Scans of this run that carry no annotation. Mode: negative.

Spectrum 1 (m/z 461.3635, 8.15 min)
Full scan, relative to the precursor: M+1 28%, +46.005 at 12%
main peaks (> 25 %): 461.3579; 399.3629; 126.9057

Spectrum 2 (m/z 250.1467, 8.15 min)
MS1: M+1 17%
main peaks (> 25 %): 250.1452 | other peaks (≤ 25 %): 166.3365

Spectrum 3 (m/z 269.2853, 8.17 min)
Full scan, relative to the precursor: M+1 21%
main peaks (> 25 %): 267.2695

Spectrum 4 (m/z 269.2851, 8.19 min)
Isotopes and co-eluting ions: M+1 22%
main peaks (> 25 %): 267.2673

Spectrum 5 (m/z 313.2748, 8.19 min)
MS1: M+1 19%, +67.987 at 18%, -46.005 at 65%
main peaks (> 25 %): 267.2694; 126.9044

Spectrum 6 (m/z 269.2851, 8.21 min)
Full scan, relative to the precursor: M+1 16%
main peaks (> 25 %): 267.2715

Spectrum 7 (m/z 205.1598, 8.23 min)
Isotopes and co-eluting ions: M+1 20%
main peaks (> 25 %): 205.1601 | other peaks (≤ 25 %): 189.1277

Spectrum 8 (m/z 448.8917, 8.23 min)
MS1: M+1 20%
main peaks (> 25 %): 448.8925; 126.9050

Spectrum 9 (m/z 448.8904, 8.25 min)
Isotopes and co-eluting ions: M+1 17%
main peaks (> 25 %): 448.8921; 126.9052 | other peaks (≤ 25 %): 285.9052

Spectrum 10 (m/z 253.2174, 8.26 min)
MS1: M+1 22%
main peaks (> 25 %): 253.2193; 253.2110

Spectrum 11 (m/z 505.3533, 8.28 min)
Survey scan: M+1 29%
main peaks (> 25 %): 419.3536; 401.3434; 384.3343; 383.3315 | other peaks (≤ 25 %): 420.3567; 402.3450; 399.3248; 362.3143; 361.3157; 211.8031

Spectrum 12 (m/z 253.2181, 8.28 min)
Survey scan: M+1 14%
main peaks (> 25 %): 253.2167; 126.9824

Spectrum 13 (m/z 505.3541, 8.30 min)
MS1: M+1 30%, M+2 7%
main peaks (> 25 %): 401.3456; 383.3330; 361.3117 | other peaks (≤ 25 %): 445.3325; 419.3528; 402.3447; 399.3286; 384.3331; 362.3167; 126.9062

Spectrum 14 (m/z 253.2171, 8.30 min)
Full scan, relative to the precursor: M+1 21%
main peaks (> 25 %): 253.2194

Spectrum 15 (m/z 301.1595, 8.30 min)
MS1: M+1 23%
main peaks (> 25 %): 301.1622; 286.1363; 242.2213

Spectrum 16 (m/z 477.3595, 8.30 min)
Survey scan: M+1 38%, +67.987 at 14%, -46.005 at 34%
main peaks (> 25 %): 475.3904

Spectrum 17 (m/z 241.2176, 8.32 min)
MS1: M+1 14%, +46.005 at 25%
main peaks (> 25 %): 241.2169

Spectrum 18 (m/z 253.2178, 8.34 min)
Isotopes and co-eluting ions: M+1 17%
main peaks (> 25 %): 253.2180

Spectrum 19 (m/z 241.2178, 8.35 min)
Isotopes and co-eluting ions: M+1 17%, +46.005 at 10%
main peaks (> 25 %): 241.2171 | other peaks (≤ 25 %): 222.0671

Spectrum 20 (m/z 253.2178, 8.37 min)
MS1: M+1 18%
main peaks (> 25 %): 253.2180 | other peaks (≤ 25 %): 250.3696

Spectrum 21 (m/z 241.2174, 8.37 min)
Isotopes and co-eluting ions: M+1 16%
main peaks (> 25 %): 241.2172

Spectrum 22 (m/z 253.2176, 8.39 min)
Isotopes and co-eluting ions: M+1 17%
main peaks (> 25 %): 253.2165 | other peaks (≤ 25 %): 209.1501

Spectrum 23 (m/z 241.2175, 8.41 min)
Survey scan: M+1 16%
main peaks (> 25 %): 241.2184 | other peaks (≤ 25 %): 223.0662

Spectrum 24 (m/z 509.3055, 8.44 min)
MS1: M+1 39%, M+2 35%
main peaks (> 25 %): 401.3408; 384.3315; 383.3314; 126.9038

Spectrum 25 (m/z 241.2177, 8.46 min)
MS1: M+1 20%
main peaks (> 25 %): 241.2181

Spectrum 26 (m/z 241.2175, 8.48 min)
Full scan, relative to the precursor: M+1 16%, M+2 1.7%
main peaks (> 25 %): 241.2181

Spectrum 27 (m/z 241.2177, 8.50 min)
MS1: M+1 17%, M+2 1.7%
main peaks (> 25 %): 241.2171

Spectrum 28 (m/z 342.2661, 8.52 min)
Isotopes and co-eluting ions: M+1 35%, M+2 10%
main peaks (> 25 %): 281.2452; 267.2703

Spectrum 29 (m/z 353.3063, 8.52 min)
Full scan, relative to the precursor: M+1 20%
main peaks (> 25 %): 353.3055 | other peaks (≤ 25 %): 207.1378

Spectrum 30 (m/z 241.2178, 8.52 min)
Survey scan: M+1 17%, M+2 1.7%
main peaks (> 25 %): 241.2176

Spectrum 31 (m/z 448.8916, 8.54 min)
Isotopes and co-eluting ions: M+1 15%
main peaks (> 25 %): 448.8911; 126.9049 | other peaks (≤ 25 %): 434.2677; 364.1827; 363.1880

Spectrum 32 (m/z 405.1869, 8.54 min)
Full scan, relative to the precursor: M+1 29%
main peaks (> 25 %): 405.1856; 389.2541

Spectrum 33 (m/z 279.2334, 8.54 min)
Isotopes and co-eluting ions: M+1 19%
main peaks (> 25 %): 279.2341

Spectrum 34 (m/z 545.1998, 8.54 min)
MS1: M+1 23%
main peaks (> 25 %): 126.9056 | other peaks (≤ 25 %): 467.2334; 241.2199; 241.2122; 100.9875

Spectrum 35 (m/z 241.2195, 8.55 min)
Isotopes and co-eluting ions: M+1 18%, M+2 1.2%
main peaks (> 25 %): 241.2188 | other peaks (≤ 25 %): 223.2096; 204.0563

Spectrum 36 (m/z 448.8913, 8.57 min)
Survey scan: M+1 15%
main peaks (> 25 %): 448.8907; 126.9050 | other peaks (≤ 25 %): 433.2617; 364.1887; 363.1876

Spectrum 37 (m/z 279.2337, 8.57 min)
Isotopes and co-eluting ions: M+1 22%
main peaks (> 25 %): 279.2354; 279.2257

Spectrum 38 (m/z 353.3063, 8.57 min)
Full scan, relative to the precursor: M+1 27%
main peaks (> 25 %): 353.3076

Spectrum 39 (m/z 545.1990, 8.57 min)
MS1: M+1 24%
main peaks (> 25 %): 126.9056 | other peaks (≤ 25 %): 467.2332; 262.1579; 213.1858

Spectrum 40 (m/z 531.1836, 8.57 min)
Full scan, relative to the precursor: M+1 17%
main peaks (> 25 %): 473.3902; 126.9054 | other peaks (≤ 25 %): 529.4644; 388.3305

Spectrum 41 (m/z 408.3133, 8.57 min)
main peaks (> 25 %): 389.2560; 336.3266 | other peaks (≤ 25 %): 390.2580; 337.3312

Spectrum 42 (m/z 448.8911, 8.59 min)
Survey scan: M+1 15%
main peaks (> 25 %): 448.8914; 126.9052 | other peaks (≤ 25 %): 433.2640

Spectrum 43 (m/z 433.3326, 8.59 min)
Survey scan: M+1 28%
main peaks (> 25 %): 433.3276; 416.3256; 415.3209 | other peaks (≤ 25 %): 371.3330; 128.1147

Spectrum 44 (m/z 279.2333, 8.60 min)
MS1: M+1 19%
main peaks (> 25 %): 279.2325

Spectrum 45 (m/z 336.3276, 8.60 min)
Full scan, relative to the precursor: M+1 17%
main peaks (> 25 %): 180.0430

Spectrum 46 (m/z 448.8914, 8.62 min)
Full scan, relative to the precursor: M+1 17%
main peaks (> 25 %): 448.8915; 126.9054 | other peaks (≤ 25 %): 433.2621; 363.1820

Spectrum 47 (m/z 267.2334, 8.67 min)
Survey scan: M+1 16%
main peaks (> 25 %): 267.2312; 222.1472

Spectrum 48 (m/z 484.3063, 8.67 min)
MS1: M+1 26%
main peaks (> 25 %): 313.2917; 312.2921; 126.9032

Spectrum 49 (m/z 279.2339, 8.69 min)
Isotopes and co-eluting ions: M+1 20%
main peaks (> 25 %): 279.2375; 279.2303

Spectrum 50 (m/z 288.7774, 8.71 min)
main peaks (> 25 %): 241.2200

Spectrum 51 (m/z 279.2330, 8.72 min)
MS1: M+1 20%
main peaks (> 25 %): 279.2279

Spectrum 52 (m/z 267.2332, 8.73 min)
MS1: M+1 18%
main peaks (> 25 %): 267.2343

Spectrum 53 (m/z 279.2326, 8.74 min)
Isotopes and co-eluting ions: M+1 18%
main peaks (> 25 %): 279.2348

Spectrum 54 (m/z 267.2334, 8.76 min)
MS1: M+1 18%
main peaks (> 25 %): 267.2328

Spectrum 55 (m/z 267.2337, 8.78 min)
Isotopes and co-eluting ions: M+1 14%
main peaks (> 25 %): 267.2339

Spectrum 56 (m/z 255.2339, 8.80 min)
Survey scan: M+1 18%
main peaks (> 25 %): 255.2334 | other peaks (≤ 25 %): 139.1121

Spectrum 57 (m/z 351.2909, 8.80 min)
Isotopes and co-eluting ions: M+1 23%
main peaks (> 25 %): 351.2932; 334.3136; 305.1959 | other peaks (≤ 25 %): 126.9041

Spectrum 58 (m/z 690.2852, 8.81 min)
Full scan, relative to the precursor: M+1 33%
main peaks (> 25 %): 284.2587; 126.9046 | other peaks (≤ 25 %): 284.2878

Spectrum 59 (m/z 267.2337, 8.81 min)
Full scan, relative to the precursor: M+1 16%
main peaks (> 25 %): 267.2330 | other peaks (≤ 25 %): 257.9349

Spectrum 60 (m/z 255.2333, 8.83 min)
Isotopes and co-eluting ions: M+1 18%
main peaks (> 25 %): 255.2338

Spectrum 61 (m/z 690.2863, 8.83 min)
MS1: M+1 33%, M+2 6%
main peaks (> 25 %): 284.2591; 126.9053 | other peaks (≤ 25 %): 286.2658; 285.2602; 103.0055

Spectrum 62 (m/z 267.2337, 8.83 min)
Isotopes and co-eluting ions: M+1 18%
main peaks (> 25 %): 267.2324

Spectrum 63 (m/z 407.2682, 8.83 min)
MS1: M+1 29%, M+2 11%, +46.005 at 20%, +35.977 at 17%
main peaks (> 25 %): 407.2660; 389.2553 | other peaks (≤ 25 %): 390.2567

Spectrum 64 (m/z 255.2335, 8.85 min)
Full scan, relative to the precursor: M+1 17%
main peaks (> 25 %): 255.2335

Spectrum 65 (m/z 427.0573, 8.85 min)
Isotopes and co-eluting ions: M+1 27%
main peaks (> 25 %): 427.0579; 126.9054 | other peaks (≤ 25 %): 365.1702; 257.0377

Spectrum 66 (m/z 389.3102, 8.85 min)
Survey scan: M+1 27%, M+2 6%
main peaks (> 25 %): 245.9169

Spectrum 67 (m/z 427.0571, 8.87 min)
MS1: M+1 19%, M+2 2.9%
main peaks (> 25 %): 427.0576; 126.9050 | other peaks (≤ 25 %): 367.1578; 201.1163

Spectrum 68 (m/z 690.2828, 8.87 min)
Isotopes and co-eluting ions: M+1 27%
main peaks (> 25 %): 284.2601; 126.9049 | other peaks (≤ 25 %): 501.3338

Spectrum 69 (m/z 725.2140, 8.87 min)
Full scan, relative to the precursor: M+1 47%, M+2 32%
main peaks (> 25 %): 126.9056 | other peaks (≤ 25 %): 573.1420; 572.1564; 571.1551; 507.1860; 413.1443

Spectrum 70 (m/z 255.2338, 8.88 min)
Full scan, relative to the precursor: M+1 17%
main peaks (> 25 %): 255.2316

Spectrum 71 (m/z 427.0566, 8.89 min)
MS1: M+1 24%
main peaks (> 25 %): 427.0547; 126.9054

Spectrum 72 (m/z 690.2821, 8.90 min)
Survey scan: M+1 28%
main peaks (> 25 %): 284.2612; 126.9046 | other peaks (≤ 25 %): 258.8415; 226.0747

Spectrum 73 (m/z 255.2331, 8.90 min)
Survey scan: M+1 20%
main peaks (> 25 %): 255.2335

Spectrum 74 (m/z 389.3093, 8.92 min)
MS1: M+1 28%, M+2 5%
main peaks (> 25 %): 329.2938

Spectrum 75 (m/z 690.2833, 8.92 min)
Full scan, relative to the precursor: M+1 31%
main peaks (> 25 %): 284.2590; 126.9050 | other peaks (≤ 25 %): 486.2477; 285.2600; 285.2561

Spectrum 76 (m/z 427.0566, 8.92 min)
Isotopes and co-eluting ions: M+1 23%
main peaks (> 25 %): 427.0567; 126.9054 | other peaks (≤ 25 %): 383.2891; 167.0246

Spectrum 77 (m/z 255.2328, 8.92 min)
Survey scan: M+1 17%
main peaks (> 25 %): 255.2334

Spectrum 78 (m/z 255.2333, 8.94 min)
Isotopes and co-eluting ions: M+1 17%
main peaks (> 25 %): 255.2331 | other peaks (≤ 25 %): 237.2190

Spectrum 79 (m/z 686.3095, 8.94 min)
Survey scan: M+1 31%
main peaks (> 25 %): 126.9050 | other peaks (≤ 25 %): 240.7922

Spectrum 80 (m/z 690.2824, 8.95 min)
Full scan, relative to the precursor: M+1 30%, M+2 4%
main peaks (> 25 %): 126.9049 | other peaks (≤ 25 %): 517.2759; 285.2649; 284.2573; 172.9089

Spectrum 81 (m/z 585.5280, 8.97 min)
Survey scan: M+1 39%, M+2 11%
main peaks (> 25 %): 255.2333 | other peaks (≤ 25 %): 256.2373; 126.9059

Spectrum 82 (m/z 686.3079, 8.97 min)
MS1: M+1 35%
main peaks (> 25 %): 126.9052 | other peaks (≤ 25 %): 641.5703

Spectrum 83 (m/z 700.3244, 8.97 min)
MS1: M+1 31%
main peaks (> 25 %): 126.9052 | other peaks (≤ 25 %): 642.5768; 641.5743; 516.2903; 313.2961; 312.2915; 305.0043; 255.2309; 151.0377

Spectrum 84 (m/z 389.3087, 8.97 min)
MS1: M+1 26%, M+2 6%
main peaks (> 25 %): 329.2851

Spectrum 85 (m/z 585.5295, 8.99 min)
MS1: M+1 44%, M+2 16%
main peaks (> 25 %): 255.2333 | other peaks (≤ 25 %): 256.2370

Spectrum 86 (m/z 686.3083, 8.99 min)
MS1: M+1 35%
main peaks (> 25 %): 126.9052 | other peaks (≤ 25 %): 476.2789

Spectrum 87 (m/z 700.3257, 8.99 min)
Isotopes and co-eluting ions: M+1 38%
main peaks (> 25 %): 312.2917; 126.9052 | other peaks (≤ 25 %): 642.5758; 641.5719; 313.2938

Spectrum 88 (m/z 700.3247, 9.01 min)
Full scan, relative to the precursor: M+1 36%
main peaks (> 25 %): 312.2911; 126.9054 | other peaks (≤ 25 %): 642.5740; 641.5731; 496.2780; 283.0854

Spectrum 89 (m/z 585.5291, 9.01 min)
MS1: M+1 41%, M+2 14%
main peaks (> 25 %): 255.2339 | other peaks (≤ 25 %): 256.2379; 126.9053

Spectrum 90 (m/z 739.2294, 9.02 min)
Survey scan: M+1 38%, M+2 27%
main peaks (> 25 %): 585.1664; 126.9050 | other peaks (≤ 25 %): 586.1694; 255.2326; 156.9952

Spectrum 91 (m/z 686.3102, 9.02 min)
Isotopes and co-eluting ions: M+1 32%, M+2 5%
main peaks (> 25 %): 126.9052 | other peaks (≤ 25 %): 641.5724; 312.2927

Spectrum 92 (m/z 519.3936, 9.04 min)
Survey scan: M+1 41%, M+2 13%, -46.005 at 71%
main peaks (> 25 %): 474.3895; 473.3807; 267.0006; 126.9060

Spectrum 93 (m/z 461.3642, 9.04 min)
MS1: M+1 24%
main peaks (> 25 %): 461.3653

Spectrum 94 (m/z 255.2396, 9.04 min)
main peaks (> 25 %): 237.2218; 101.5356

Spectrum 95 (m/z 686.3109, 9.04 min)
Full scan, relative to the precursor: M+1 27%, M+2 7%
main peaks (> 25 %): 126.9053 | other peaks (≤ 25 %): 641.5776; 312.2881

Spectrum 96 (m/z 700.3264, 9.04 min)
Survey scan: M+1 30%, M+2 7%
main peaks (> 25 %): 312.2923; 126.9056 | other peaks (≤ 25 %): 642.5773; 641.5754; 516.2917; 496.2819; 313.2957; 284.9987

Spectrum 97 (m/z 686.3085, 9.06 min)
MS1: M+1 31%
main peaks (> 25 %): 126.9048 | other peaks (≤ 25 %): 641.5845; 312.2923

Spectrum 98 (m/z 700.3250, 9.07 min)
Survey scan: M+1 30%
main peaks (> 25 %): 312.2911; 126.9055 | other peaks (≤ 25 %): 641.5729; 548.5350; 517.2943; 516.2910; 496.2852; 457.2762; 436.2617; 313.2978

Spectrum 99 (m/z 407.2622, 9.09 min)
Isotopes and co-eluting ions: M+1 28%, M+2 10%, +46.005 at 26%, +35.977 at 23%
main peaks (> 25 %): 390.2562; 389.2548 | other peaks (≤ 25 %): 407.2579

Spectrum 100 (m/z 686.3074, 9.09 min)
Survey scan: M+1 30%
main peaks (> 25 %): 126.9051 | other peaks (≤ 25 %): 641.5779; 641.5668; 312.2901

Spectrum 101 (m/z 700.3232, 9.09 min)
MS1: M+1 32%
main peaks (> 25 %): 312.2904; 126.9054 | other peaks (≤ 25 %): 641.5773; 516.2882; 496.2816; 477.2838; 457.2744; 313.2918; 304.9976; 284.9904

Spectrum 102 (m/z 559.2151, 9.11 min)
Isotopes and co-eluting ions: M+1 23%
main peaks (> 25 %): 126.9054 | other peaks (≤ 25 %): 255.2346; 227.2002

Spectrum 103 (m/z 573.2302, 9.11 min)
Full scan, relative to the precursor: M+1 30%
main peaks (> 25 %): 126.9054 | other peaks (≤ 25 %): 509.2545; 241.2172

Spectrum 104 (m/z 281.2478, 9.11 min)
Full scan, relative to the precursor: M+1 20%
main peaks (> 25 %): 281.2484

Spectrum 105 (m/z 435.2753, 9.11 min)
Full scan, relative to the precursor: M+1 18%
main peaks (> 25 %): 364.2923; 363.2893

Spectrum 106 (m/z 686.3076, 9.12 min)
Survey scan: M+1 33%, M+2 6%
main peaks (> 25 %): 312.2932; 126.9050 | other peaks (≤ 25 %): 641.5772; 313.2895

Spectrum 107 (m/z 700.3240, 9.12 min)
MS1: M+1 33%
main peaks (> 25 %): 312.2901; 126.9053 | other peaks (≤ 25 %): 641.5670; 516.2874; 476.2744; 456.2710; 313.2973; 305.0053; 264.9857; 242.7886

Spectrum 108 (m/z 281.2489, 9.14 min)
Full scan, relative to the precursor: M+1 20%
main peaks (> 25 %): 281.2482 | other peaks (≤ 25 %): 184.9092

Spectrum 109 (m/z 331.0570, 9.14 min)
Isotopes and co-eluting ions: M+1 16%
main peaks (> 25 %): 331.0566; 126.9049 | other peaks (≤ 25 %): 329.2883; 311.2813; 173.1019

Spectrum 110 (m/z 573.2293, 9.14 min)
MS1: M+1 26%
main peaks (> 25 %): 126.9050 | other peaks (≤ 25 %): 511.3278; 509.2607; 241.2136; 126.8807

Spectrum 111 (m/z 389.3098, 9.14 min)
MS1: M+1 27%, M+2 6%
main peaks (> 25 %): 329.2879

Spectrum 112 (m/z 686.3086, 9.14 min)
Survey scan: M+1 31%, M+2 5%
main peaks (> 25 %): 312.2950; 126.9047 | other peaks (≤ 25 %): 641.5751; 313.2954; 135.1723

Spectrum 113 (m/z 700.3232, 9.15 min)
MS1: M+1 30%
main peaks (> 25 %): 312.2899; 126.9049 | other peaks (≤ 25 %): 641.5723; 516.2893; 497.2805; 496.2807; 476.2747; 436.2591; 313.2928; 264.9895

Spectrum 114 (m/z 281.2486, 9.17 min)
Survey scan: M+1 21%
main peaks (> 25 %): 281.2488

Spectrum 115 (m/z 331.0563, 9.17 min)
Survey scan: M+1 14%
main peaks (> 25 %): 331.0550; 329.2882; 126.9044 | other peaks (≤ 25 %): 311.2776

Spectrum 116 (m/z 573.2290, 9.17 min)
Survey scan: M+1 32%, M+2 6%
main peaks (> 25 %): 126.9052

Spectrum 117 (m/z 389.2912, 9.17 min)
main peaks (> 25 %): 329.2907

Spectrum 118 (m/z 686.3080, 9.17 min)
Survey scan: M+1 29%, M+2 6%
main peaks (> 25 %): 126.9042 | other peaks (≤ 25 %): 641.5700; 312.2908; 172.9089; 126.8952

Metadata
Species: Asparagopsis taxiformis
Instrument: Bruker timsTOF
Study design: Seasonal survey of the red alga Asparagopsis taxiformis at Mediterranean sites, linking metabolite profiles to season and seawater temperature. Extracts of gametophytes were separated into crude and vacuum liquid chromatography fractions and profiled by LC-MS/MS.
Preparation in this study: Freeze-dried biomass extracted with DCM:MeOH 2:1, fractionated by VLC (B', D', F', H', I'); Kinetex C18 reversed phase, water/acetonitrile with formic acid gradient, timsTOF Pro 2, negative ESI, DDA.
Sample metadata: time: Summer; sampling year: 2022; material: gametophyte thalli; fractiontype: F'
Dataset: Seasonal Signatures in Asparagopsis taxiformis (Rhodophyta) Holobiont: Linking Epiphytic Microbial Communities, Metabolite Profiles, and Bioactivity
